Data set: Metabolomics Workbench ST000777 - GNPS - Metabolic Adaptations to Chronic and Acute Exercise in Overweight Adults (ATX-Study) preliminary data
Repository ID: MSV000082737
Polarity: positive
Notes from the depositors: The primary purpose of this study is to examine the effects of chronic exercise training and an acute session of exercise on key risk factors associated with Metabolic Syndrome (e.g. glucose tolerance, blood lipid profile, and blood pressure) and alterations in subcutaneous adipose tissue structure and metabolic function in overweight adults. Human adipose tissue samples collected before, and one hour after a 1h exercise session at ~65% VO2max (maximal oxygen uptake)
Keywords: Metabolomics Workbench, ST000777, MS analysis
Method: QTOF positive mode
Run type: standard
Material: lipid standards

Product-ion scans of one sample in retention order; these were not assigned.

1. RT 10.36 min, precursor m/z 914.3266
MZ: 608.859 609.866 610.872 611.878 612.884 613.892 614.881 614.907 911.394 914.325
Abundance: 3 34 32 22 13 9 1 1 1 100

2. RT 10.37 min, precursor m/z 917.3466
MZ: 611.878 612.884 613.891 614.893 917.343
Abundance: 9 86 52 4 100

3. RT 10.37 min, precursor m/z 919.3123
MZ: 612.883 613.891 614.894 615.897
Abundance: 5 64 100 6

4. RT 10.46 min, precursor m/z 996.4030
MZ: 100.111 609.852 610.865 611.875 612.907 914.238 923.346 996.405
Abundance: 5 1 2 3 1 1 1 100

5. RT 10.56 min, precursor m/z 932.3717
MZ: 610.860 611.880 612.885 613.895 614.902 625.868 626.896 626.916 627.907 628.909 629.919 630.919 645.963 932.371
Abundance: 1 11 14 4 1 1 2 2 28 22 8 2 1 100

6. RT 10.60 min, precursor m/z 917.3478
MZ: 611.880 612.885 613.891 614.894 914.396 917.344
Abundance: 5 55 35 3 2 100

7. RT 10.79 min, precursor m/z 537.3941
MZ: 88.113 147.063 148.070 207.028 221.086 222.090 281.051 282.055 342.019 365.062 365.188 367.104 369.211 373.126 399.129 415.030 416.040 437.225 459.189 477.127 477.164 477.209 504.100 504.120 520.144 537.394
Abundance: 4 2 1 2 2 1 9 15 2 2 1 1 2 1 1 4 10 1 3 1 1 4 3 7 9 100

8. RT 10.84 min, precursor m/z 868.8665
MZ: 253.252 579.534 580.537 581.541
Abundance: 1 29 93 100

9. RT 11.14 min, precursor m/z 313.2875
MZ: 65.041 73.030 91.055 98.987 105.033 121.028 149.023 183.095 184.102 205.088 205.097 226.984 239.065 269.035 296.138
Abundance: 6 1 72 3 3 6 100 3 2 15 2 1 4 6 4

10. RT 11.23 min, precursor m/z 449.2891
MZ: 59.063 59.069 88.114 379.918 449.285
Abundance: 5 1 1 5 100

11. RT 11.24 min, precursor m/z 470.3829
MZ: 88.115 325.020 409.946 453.310 470.388
Abundance: 26 7 16 8 100

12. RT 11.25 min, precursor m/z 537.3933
MZ: 88.111 147.063 148.074 266.014 281.036 281.051 282.055 326.963 416.040 417.116 477.219 493.271 504.095 520.140 537.394
Abundance: 1 2 4 2 2 6 6 2 4 3 7 2 10 10 100
